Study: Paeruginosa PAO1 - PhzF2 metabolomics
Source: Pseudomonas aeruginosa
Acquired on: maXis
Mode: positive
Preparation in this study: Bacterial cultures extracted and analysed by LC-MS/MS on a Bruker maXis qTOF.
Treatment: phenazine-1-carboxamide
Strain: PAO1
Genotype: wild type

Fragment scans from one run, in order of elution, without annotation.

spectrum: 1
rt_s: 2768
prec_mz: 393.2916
MZ: [391.193, 281.172, 393.291]
y: [999, 653, 576]

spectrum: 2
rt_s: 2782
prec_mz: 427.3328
MZ: [158.964, 226.948, 167.056, 150.042, 168.055, 303.153, 309.276, 311.291, 189.024, 347.253, 425.370, 425.318, 357.149]
y: [999, 889, 548, 317, 256, 256, 256, 244, 231, 231, 231, 183, 158]

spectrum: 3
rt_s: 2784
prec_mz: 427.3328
MZ: [158.965, 226.955, 151.045, 90.975, 385.225, 167.053, 325.185, 385.194, 311.301, 149.046, 385.258]
y: [999, 217, 209, 182, 174, 165, 165, 165, 156, 148, 139]

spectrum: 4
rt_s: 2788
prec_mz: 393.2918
MZ: [149.025, 219.139, 240.237, 282.183, 321.334, 264.279]
y: [999, 565, 434, 434, 434, 391]

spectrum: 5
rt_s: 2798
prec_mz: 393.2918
MZ: [393.291, 205.080, 345.767, 311.133, 391.192]
y: [999, 500, 476, 309, 309]

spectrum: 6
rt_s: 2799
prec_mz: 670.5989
MZ: [226.951, 362.930, 294.937, 158.964, 137.013, 423.764, 295.956, 511.368, 603.511, 138.055, 301.203, 391.296, 498.895, 311.127, 265.964]
y: [999, 950, 390, 353, 317, 317, 280, 280, 268, 244, 231, 207, 207, 195, 171]

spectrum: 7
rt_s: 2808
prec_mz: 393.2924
MZ: [149.024, 331.173, 193.119, 311.135]
y: [999, 916, 833, 833]

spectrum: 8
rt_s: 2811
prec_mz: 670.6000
MZ: [226.952, 430.919, 301.210, 537.370, 502.883, 606.391, 653.615, 127.060, 171.010, 204.091, 362.921, 409.156, 138.057, 174.012, 271.152, 453.344, 158.961, 265.964]
y: [999, 505, 278, 237, 226, 226, 216, 206, 206, 206, 206, 206, 196, 196, 196, 196, 185, 175]

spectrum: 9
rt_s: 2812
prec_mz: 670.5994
MZ: [226.953, 311.126, 265.962, 158.965, 668.578, 362.927, 430.910, 351.240, 392.308, 173.095, 498.891, 261.146, 197.977, 310.235, 374.305, 600.549, 643.624]
y: [999, 679, 617, 432, 432, 420, 370, 333, 321, 308, 296, 259, 247, 234, 234, 234, 234]

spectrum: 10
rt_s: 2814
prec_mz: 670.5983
MZ: [226.953, 430.910, 265.959, 363.933, 362.926, 158.969, 281.247, 184.073, 264.272, 415.284, 633.474, 239.097, 333.944, 228.963, 329.143, 492.835, 153.006, 311.322]
y: [999, 424, 288, 248, 240, 232, 200, 184, 176, 176, 176, 168, 168, 160, 160, 160, 152, 152]

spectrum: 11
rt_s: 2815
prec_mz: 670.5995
MZ: [226.952, 158.967, 408.295, 430.914, 257.176, 197.970, 311.128, 467.246, 373.946, 265.965, 498.939, 512.375, 295.960, 668.357, 362.922, 129.990, 329.243, 668.627]
y: [999, 376, 312, 290, 247, 236, 236, 236, 226, 215, 215, 215, 204, 204, 193, 172, 161, 161]

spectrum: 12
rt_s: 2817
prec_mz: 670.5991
MZ: [226.952, 158.964, 430.914, 137.015, 362.919, 341.309, 243.151, 391.301, 196.109, 311.133, 265.961, 667.559]
y: [999, 434, 381, 355, 329, 289, 276, 276, 250, 237, 224, 224]

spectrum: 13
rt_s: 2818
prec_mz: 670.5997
MZ: [226.953, 265.961, 158.966, 197.979, 294.943, 138.057, 172.016, 431.923, 502.888, 667.569, 315.232, 155.005, 303.115, 311.126, 391.340, 554.269, 604.536, 121.013]
y: [999, 673, 448, 245, 245, 234, 234, 224, 224, 224, 204, 194, 194, 194, 194, 194, 194, 183]

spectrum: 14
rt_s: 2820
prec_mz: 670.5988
MZ: [226.949, 121.015, 265.963, 158.965, 362.931, 430.911, 610.604, 365.004, 603.524, 329.140, 317.201, 369.290, 209.041, 449.357, 537.241, 539.414]
y: [999, 528, 413, 379, 299, 287, 287, 276, 276, 241, 230, 230, 218, 218, 218, 218]

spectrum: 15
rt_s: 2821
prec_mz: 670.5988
MZ: [670.609, 226.952, 158.965, 362.924, 430.920, 615.474, 295.954, 139.003, 265.966, 135.007, 137.015, 186.077, 408.329, 311.130, 312.133, 407.289, 437.184, 566.879]
y: [999, 211, 132, 89, 80, 52, 48, 46, 46, 43, 43, 43, 43, 41, 41, 41, 41, 39]

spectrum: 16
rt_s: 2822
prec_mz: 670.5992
MZ: [226.951, 362.921, 158.962, 265.971, 129.055, 260.143, 107.967, 369.216, 392.315, 121.014, 164.932, 197.975, 217.076, 545.377, 108.087, 498.935, 575.429, 430.908]
y: [999, 288, 259, 259, 240, 240, 230, 230, 230, 211, 211, 192, 192, 192, 182, 182, 182, 154]

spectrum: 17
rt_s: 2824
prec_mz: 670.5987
MZ: [226.953, 265.962, 158.964, 357.220, 401.222, 138.050, 189.078, 197.976, 362.923, 389.281, 604.428, 368.411, 464.114, 498.904, 668.738, 363.920, 667.547, 603.528]
y: [999, 918, 472, 338, 324, 270, 270, 270, 270, 270, 270, 256, 256, 256, 256, 229, 216, 203]

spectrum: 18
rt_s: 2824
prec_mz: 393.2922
MZ: [114.069, 184.084, 325.172, 391.190]
y: [999, 654, 654, 517]

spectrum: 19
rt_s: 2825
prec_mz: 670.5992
MZ: [226.952, 158.963, 362.927, 302.218, 106.945, 294.936, 666.000, 191.022, 254.095, 430.917, 129.988, 175.955, 628.609, 265.961, 413.259, 667.574, 190.913]
y: [999, 599, 599, 416, 383, 350, 350, 333, 333, 333, 316, 316, 316, 283, 283, 250, 233]

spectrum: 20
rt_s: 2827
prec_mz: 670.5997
MZ: [670.607, 226.951, 265.959, 362.929, 158.963, 652.617, 392.307, 421.008, 227.952, 239.081, 197.981, 283.262, 264.267, 667.538, 668.551]
y: [999, 187, 140, 103, 95, 59, 56, 54, 47, 43, 36, 34, 31, 29, 29]

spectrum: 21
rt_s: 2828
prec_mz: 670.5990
MZ: [226.950, 265.965, 498.914, 504.325, 294.936, 644.608, 606.406, 204.089, 312.295, 450.369, 430.926, 362.924, 603.529, 604.535, 667.597]
y: [999, 391, 358, 239, 228, 228, 217, 206, 206, 206, 185, 174, 174, 152, 152]

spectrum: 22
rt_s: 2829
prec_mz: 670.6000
MZ: [226.951, 158.964, 341.017, 139.006, 197.977, 144.063, 265.962, 633.501, 311.284, 349.343, 437.409, 153.001, 129.985, 294.944, 401.944, 498.900, 401.318]
y: [999, 375, 211, 195, 187, 164, 164, 164, 156, 156, 156, 148, 141, 133, 125, 117, 109]

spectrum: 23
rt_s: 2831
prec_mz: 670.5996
MZ: [430.919, 226.954, 265.962, 362.930, 197.977, 123.011, 668.602, 328.088, 153.004, 373.287, 138.055, 189.060, 392.313]
y: [999, 877, 755, 755, 585, 560, 536, 512, 487, 487, 463, 463, 463]

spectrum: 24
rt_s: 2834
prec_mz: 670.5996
MZ: [226.951, 362.927, 430.916, 157.990, 328.112, 186.124, 294.944, 627.578, 300.065, 211.246, 512.390, 603.324, 129.989, 266.971, 652.614, 311.121, 158.964, 265.961]
y: [999, 305, 277, 222, 213, 203, 203, 203, 194, 185, 185, 185, 176, 176, 176, 166, 157, 157]

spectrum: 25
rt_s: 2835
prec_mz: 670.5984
MZ: [226.951, 158.967, 265.963, 362.935, 186.132, 652.601, 138.057, 294.935, 121.019, 197.978, 604.550, 628.581, 339.267, 668.440, 311.930, 645.625]
y: [999, 660, 495, 385, 266, 266, 238, 211, 202, 202, 193, 193, 183, 183, 174, 174]

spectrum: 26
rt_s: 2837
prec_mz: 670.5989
MZ: [670.608, 226.953, 265.964, 158.963, 129.994, 265.064, 631.618, 257.153, 493.253, 172.013, 245.068, 258.047, 264.271, 431.910, 460.288, 668.634, 399.170, 667.559]
y: [999, 296, 100, 70, 48, 48, 46, 42, 42, 40, 40, 40, 40, 40, 40, 40, 38, 36]

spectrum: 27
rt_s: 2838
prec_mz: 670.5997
MZ: [670.610, 226.950, 362.920, 158.964, 265.960, 235.165, 340.997, 606.527, 135.004, 264.274, 363.929, 391.317, 171.021, 294.938, 393.316, 625.492, 667.550, 430.918]
y: [999, 180, 80, 75, 63, 33, 31, 31, 30, 30, 30, 30, 29, 29, 29, 29, 24, 19]

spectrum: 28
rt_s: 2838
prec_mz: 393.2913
MZ: [149.027, 391.191, 121.032, 348.231, 264.271, 150.027, 184.073]
y: [999, 924, 574, 574, 549, 474, 400]

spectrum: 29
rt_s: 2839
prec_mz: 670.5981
MZ: [226.952, 265.965, 362.921, 197.970, 294.949, 363.952, 498.905, 339.207, 407.304, 129.988, 158.966, 295.943, 299.102, 431.254, 579.309, 51.021, 193.083, 137.008]
y: [999, 363, 313, 272, 272, 272, 272, 262, 262, 242, 232, 222, 212, 212, 212, 202, 202, 192]

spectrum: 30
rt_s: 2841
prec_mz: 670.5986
MZ: [670.608, 226.951, 158.965, 265.960, 430.909, 311.170, 227.952, 362.927, 313.204, 392.312, 294.942, 603.539, 283.257, 284.262, 225.040, 280.267, 408.311]
y: [999, 92, 67, 52, 49, 43, 38, 36, 35, 35, 33, 33, 32, 32, 30, 30, 30]

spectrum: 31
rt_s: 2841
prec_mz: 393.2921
MZ: [149.023, 393.298, 364.148, 184.070, 226.163, 279.066, 391.199, 281.174]
y: [999, 590, 545, 500, 432, 432, 409, 386]

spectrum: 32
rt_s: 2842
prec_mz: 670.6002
MZ: [670.610, 226.952, 362.920, 264.271, 265.962, 158.964, 259.916, 186.074, 205.103, 666.569, 364.954, 184.070, 331.198, 359.244, 430.924, 197.979, 437.186, 512.382]
y: [999, 225, 100, 90, 88, 79, 56, 51, 51, 51, 49, 46, 46, 46, 46, 44, 44, 37]

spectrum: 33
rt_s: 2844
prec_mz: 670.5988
MZ: [226.956, 265.964, 288.202, 197.975, 171.022, 238.105, 121.012, 327.259, 361.034, 366.133, 129.991, 264.270, 319.220, 330.151, 639.907, 665.829, 205.101, 295.219]
y: [999, 715, 462, 432, 328, 328, 313, 313, 313, 313, 298, 298, 298, 298, 298, 298, 283, 283]

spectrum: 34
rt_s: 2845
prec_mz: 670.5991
MZ: [226.951, 158.963, 362.923, 137.004, 122.014, 216.922, 498.884, 90.978, 329.245, 265.964, 413.282, 283.271]
y: [999, 378, 252, 223, 213, 204, 204, 184, 184, 175, 175, 165]

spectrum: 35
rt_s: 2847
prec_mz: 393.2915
MZ: [149.021, 391.187, 121.076, 261.142, 281.166, 184.066, 319.134, 235.736, 150.026, 393.297]
y: [999, 407, 388, 388, 388, 370, 370, 351, 278, 259]

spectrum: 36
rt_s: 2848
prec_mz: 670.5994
MZ: [226.952, 197.968, 120.968, 221.014, 373.312, 311.300, 217.124, 121.018, 294.944, 430.909, 401.946, 603.536, 129.990, 362.925, 667.562]
y: [999, 574, 553, 531, 531, 510, 468, 383, 383, 383, 319, 298, 276, 276, 276]

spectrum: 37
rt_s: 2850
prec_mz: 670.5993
MZ: [226.951, 265.969, 158.965, 186.072, 283.268, 300.291, 295.940, 299.123, 430.914, 402.045, 408.308, 126.055, 129.988, 640.576, 227.962, 667.561]
y: [999, 611, 486, 319, 319, 305, 291, 291, 291, 278, 278, 264, 264, 264, 236, 222]

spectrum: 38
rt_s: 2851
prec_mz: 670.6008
MZ: [226.953, 265.964, 158.962, 392.317, 667.579, 138.055, 604.454, 626.503, 400.281, 413.266, 667.434, 419.310, 430.904, 527.415, 535.423, 294.935, 391.321]
y: [999, 927, 713, 678, 517, 428, 428, 410, 374, 374, 374, 357, 339, 339, 303, 285, 232]

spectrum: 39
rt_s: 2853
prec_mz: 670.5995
MZ: [670.608, 226.951, 265.961, 362.927, 294.941, 668.521, 483.362, 109.104, 129.983, 295.946, 392.316, 638.417, 668.567, 311.128, 401.940, 430.283, 430.921, 158.965]
y: [999, 226, 62, 52, 44, 44, 42, 40, 40, 40, 40, 40, 40, 38, 38, 38, 36, 30]

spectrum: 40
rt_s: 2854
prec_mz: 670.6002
MZ: [670.608, 226.951, 158.964, 264.276, 667.539, 362.923, 434.828, 393.253, 430.918, 407.331, 413.268, 292.226, 601.430, 129.989, 415.202, 505.834, 644.577, 265.967]
y: [999, 266, 91, 71, 57, 53, 45, 38, 38, 36, 36, 35, 35, 33, 33, 33, 31, 26]

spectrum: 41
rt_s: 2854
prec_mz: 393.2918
MZ: [287.207, 134.098, 241.121, 264.277, 319.187, 393.292, 167.027, 281.165, 149.023, 391.214]
y: [999, 666, 666, 666, 666, 666, 633, 633, 599, 466]

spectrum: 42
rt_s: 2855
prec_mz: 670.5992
MZ: [670.608, 226.952, 158.967, 362.926, 265.961, 233.173, 243.943, 265.275, 407.324, 111.116, 667.571, 392.309, 395.885, 408.312, 413.261, 266.968, 389.317, 129.988]
y: [999, 229, 112, 60, 50, 47, 47, 47, 47, 43, 41, 39, 39, 39, 39, 37, 37, 35]

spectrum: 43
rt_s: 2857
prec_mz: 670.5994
MZ: [226.951, 158.963, 430.916, 362.928, 154.999, 206.141, 186.107, 196.131, 263.009, 373.723, 139.000, 266.956, 129.987, 293.090, 181.088, 195.094, 309.230, 392.276]
y: [999, 578, 468, 453, 406, 390, 359, 359, 359, 359, 343, 343, 312, 312, 297, 297, 297, 297]

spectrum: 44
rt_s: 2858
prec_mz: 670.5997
MZ: [226.954, 265.961, 158.966, 430.905, 667.568, 173.011, 362.924, 283.260, 127.055, 339.189, 375.209, 393.297, 108.085, 264.267, 168.066, 305.150, 387.271, 467.225]
y: [999, 652, 536, 449, 377, 348, 348, 333, 319, 319, 319, 319, 304, 304, 275, 275, 275, 275]

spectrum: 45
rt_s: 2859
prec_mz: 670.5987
MZ: [670.608, 226.950, 265.968, 158.961, 294.937, 399.281, 283.261, 362.928, 242.924, 304.254, 511.372, 173.021, 294.975, 668.588, 227.957, 329.234, 430.920, 603.532]
y: [999, 104, 67, 65, 63, 59, 49, 47, 45, 41, 39, 37, 37, 37, 31, 29, 29, 29]

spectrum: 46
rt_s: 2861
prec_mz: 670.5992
MZ: [226.950, 265.962, 122.014, 397.226, 413.271, 262.255, 115.087, 129.985, 168.062, 177.091, 227.083, 338.278, 402.176, 430.919, 294.943, 227.950]
y: [999, 277, 269, 200, 177, 161, 154, 146, 146, 146, 146, 146, 146, 138, 131, 100]

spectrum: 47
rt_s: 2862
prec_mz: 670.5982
MZ: [226.954, 362.925, 430.926, 265.961, 55.908, 167.900, 243.223, 435.212, 158.967, 249.167, 233.177, 518.857, 146.984, 294.953, 387.195, 392.302, 603.558, 264.271]
y: [999, 852, 704, 541, 377, 377, 377, 377, 360, 360, 344, 344, 311, 311, 311, 311, 246, 213]

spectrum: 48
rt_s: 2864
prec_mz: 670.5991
MZ: [226.952, 667.565, 622.562, 362.924, 158.964, 294.945, 265.963, 167.063, 157.014, 259.913, 465.915, 129.987, 603.822, 261.914, 430.917, 495.309, 511.376, 654.372]
y: [999, 475, 438, 414, 365, 292, 280, 268, 256, 256, 256, 244, 244, 231, 231, 231, 231, 231]

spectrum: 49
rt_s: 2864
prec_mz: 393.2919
MZ: [149.028, 124.999, 236.100, 267.149, 391.192, 184.076]
y: [999, 676, 588, 588, 558, 500]

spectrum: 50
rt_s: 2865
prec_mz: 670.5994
MZ: [670.607, 265.962, 226.950, 312.293, 362.931, 268.167, 430.917, 251.127, 195.096, 252.269, 363.932, 141.111, 147.998, 294.942, 158.965, 168.069, 193.041, 226.998]
y: [999, 81, 79, 71, 55, 49, 47, 45, 43, 43, 43, 41, 41, 41, 39, 39, 39, 39]

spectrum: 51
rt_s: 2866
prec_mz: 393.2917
MZ: [149.023, 391.182, 393.290, 259.146]
y: [999, 512, 487, 463]

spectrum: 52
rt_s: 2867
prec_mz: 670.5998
MZ: [226.952, 362.922, 129.992, 158.965, 667.564, 127.042, 332.155, 283.265, 181.083, 270.204, 649.514, 296.987, 511.389, 661.989, 300.031, 403.002, 294.931]
y: [999, 881, 411, 388, 317, 294, 270, 258, 247, 247, 247, 235, 235, 235, 223, 223, 176]

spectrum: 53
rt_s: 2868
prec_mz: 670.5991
MZ: [226.955, 158.965, 362.924, 392.312, 259.926, 527.356, 305.178, 391.301, 428.950, 611.617, 639.465, 294.938, 430.912, 437.185, 265.957]
y: [999, 680, 625, 444, 291, 277, 264, 264, 264, 264, 264, 236, 236, 208, 194]

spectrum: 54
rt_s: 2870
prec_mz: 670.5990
MZ: [226.952, 158.963, 265.963, 217.121, 284.914, 129.988, 284.270, 153.010, 216.925, 264.265, 430.905, 144.065, 258.156, 605.530, 644.581, 667.511, 206.088, 300.293]
y: [999, 359, 272, 252, 233, 223, 223, 213, 213, 213, 213, 204, 204, 204, 204, 194, 184, 184]

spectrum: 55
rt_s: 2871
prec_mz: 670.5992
MZ: [265.960, 226.951, 265.272, 158.965, 362.933, 306.193, 159.970, 612.498, 134.998, 171.019, 181.088, 232.124, 320.223, 214.994, 300.293, 392.317, 138.058, 307.179]
y: [999, 866, 583, 566, 550, 400, 366, 366, 350, 350, 350, 350, 350, 333, 333, 333, 316, 316]

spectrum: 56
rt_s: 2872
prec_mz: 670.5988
MZ: [226.951, 362.928, 158.966, 603.534, 90.982, 339.260, 311.298, 668.216, 266.261, 374.310, 430.914, 605.516, 408.301, 108.947, 159.069, 283.268, 227.960, 667.563]
y: [999, 557, 505, 305, 273, 263, 252, 242, 231, 231, 231, 221, 210, 200, 200, 168, 147, 147]

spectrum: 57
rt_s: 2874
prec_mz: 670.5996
MZ: [226.952, 158.964, 294.946, 266.969, 362.932, 265.930, 392.312, 311.291, 135.009, 397.291, 603.536, 153.001, 265.269, 330.241, 358.052, 396.174, 599.401, 391.312]
y: [999, 707, 363, 272, 262, 232, 232, 222, 212, 212, 202, 192, 192, 192, 192, 192, 192, 172]

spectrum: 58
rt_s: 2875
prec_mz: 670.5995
MZ: [226.952, 430.922, 431.904, 158.961, 392.317, 129.990, 393.292, 427.197, 258.157, 282.155, 362.930, 156.009, 391.317, 204.092, 263.226, 271.982, 294.935, 304.207]
y: [999, 911, 648, 631, 631, 561, 508, 421, 386, 386, 368, 350, 350, 333, 333, 333, 333, 333]

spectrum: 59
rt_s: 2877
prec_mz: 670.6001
MZ: [226.953, 265.966, 294.940, 168.065, 430.908, 362.928, 197.088, 123.115, 371.739, 295.228, 305.159, 158.966, 668.558, 667.595]
y: [999, 428, 238, 222, 222, 214, 182, 159, 159, 151, 151, 127, 127, 103]

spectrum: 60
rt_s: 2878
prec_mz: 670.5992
MZ: [670.608, 226.954, 158.967, 265.958, 430.918, 310.921, 362.924, 186.123, 294.940, 129.991, 137.008, 415.344, 389.249, 230.931, 535.314, 257.150, 566.553, 667.543]
y: [999, 137, 102, 71, 49, 39, 39, 37, 36, 35, 35, 35, 30, 29, 29, 27, 27, 25]

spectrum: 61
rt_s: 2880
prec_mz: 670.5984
MZ: [226.952, 362.929, 667.533, 168.062, 343.237, 433.246, 158.967, 264.271, 538.232, 109.098, 177.115, 137.008, 265.964, 270.982, 431.905, 294.931, 393.307, 430.903]
y: [999, 629, 277, 231, 213, 213, 194, 194, 194, 185, 185, 176, 176, 176, 166, 157, 120, 120]

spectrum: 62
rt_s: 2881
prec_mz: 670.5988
MZ: [226.950, 362.927, 265.969, 158.963, 361.268, 273.186, 283.265, 430.918, 264.270, 339.197, 408.292, 204.088, 668.245, 195.008, 197.975, 294.940, 413.271]
y: [999, 920, 602, 460, 396, 381, 381, 381, 349, 349, 333, 317, 317, 301, 269, 206, 206]

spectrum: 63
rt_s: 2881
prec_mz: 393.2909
MZ: [149.022, 184.071, 390.290, 265.122, 391.197]
y: [999, 627, 511, 465, 395]

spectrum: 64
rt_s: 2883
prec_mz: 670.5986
MZ: [226.952, 362.924, 158.966, 430.919, 265.967, 90.978, 531.243, 300.065, 332.187, 372.288, 483.311, 393.297, 652.644, 294.943, 266.965, 373.238]
y: [999, 354, 292, 283, 257, 212, 195, 177, 177, 177, 177, 168, 168, 150, 133, 133]

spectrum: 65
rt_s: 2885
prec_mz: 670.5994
MZ: [226.954, 158.966, 265.962, 430.921, 362.928, 277.151, 221.974, 341.255, 498.906, 197.974, 237.162, 312.313, 393.306, 203.144, 159.973, 289.200, 667.545, 279.191]
y: [999, 653, 613, 413, 346, 320, 306, 306, 306, 293, 293, 293, 293, 280, 266, 266, 266, 253]

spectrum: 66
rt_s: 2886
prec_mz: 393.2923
MZ: [393.296, 115.077, 184.076, 158.965, 281.173, 391.198]
y: [999, 645, 613, 580, 548, 516]

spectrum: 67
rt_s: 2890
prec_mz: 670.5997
MZ: [226.951, 265.964, 158.961, 111.045, 137.008, 138.057, 228.959, 393.301, 403.772, 193.125, 213.213, 668.661, 668.548, 227.958, 295.940, 308.165, 653.341, 294.937]
y: [999, 536, 318, 218, 209, 209, 209, 209, 209, 200, 191, 191, 182, 173, 173, 173, 173, 164]

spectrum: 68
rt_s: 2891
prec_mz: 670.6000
MZ: [670.609, 226.952, 158.965, 294.942, 362.922, 265.969, 153.001, 555.411, 121.012, 144.065, 498.913, 123.079, 129.987, 668.570, 264.269, 430.904, 391.312]
y: [999, 230, 66, 55, 51, 44, 42, 42, 40, 37, 37, 35, 35, 33, 31, 29, 24]

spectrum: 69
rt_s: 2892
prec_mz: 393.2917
MZ: [281.169, 90.975, 149.023, 323.162]
y: [999, 480, 461, 346]

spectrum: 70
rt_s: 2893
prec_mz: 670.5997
MZ: [226.952, 129.986, 362.925, 265.965, 294.942, 153.058, 502.478, 629.592, 667.546, 158.963, 430.895, 430.911, 603.527, 498.909]
y: [999, 583, 531, 479, 291, 208, 208, 198, 198, 166, 156, 146, 146, 135]

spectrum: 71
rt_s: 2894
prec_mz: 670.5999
MZ: [670.609, 226.951, 158.967, 265.963, 511.368, 186.124, 198.999, 631.609, 250.030, 327.313, 667.643, 349.171, 331.152, 639.556]
y: [999, 171, 134, 41, 39, 38, 38, 38, 32, 32, 32, 30, 29, 29]

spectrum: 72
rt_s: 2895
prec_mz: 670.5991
MZ: [226.949, 265.959, 158.965, 362.928, 294.938, 153.003, 435.197, 668.464, 393.312, 228.959, 667.380, 283.267, 153.998, 173.024, 205.098, 225.187, 668.575, 391.301]
y: [999, 896, 500, 500, 397, 320, 295, 295, 282, 269, 269, 256, 243, 243, 243, 243, 218, 192]

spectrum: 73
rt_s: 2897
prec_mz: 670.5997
MZ: [670.607, 226.954, 362.932, 265.959, 138.052, 339.097, 294.939, 511.372, 269.171, 430.917, 374.302, 158.963, 317.214]
y: [999, 91, 82, 67, 46, 34, 33, 33, 31, 31, 29, 26, 22]

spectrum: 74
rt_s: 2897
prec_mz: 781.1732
MZ: [226.948, 362.927, 299.072, 356.070, 645.541, 543.141, 745.628, 184.074, 446.131, 642.588, 158.965, 225.059, 252.083, 281.052, 447.898, 341.015, 373.104, 430.155]
y: [999, 807, 701, 637, 553, 531, 531, 510, 510, 489, 468, 468, 468, 468, 468, 446, 446, 425]
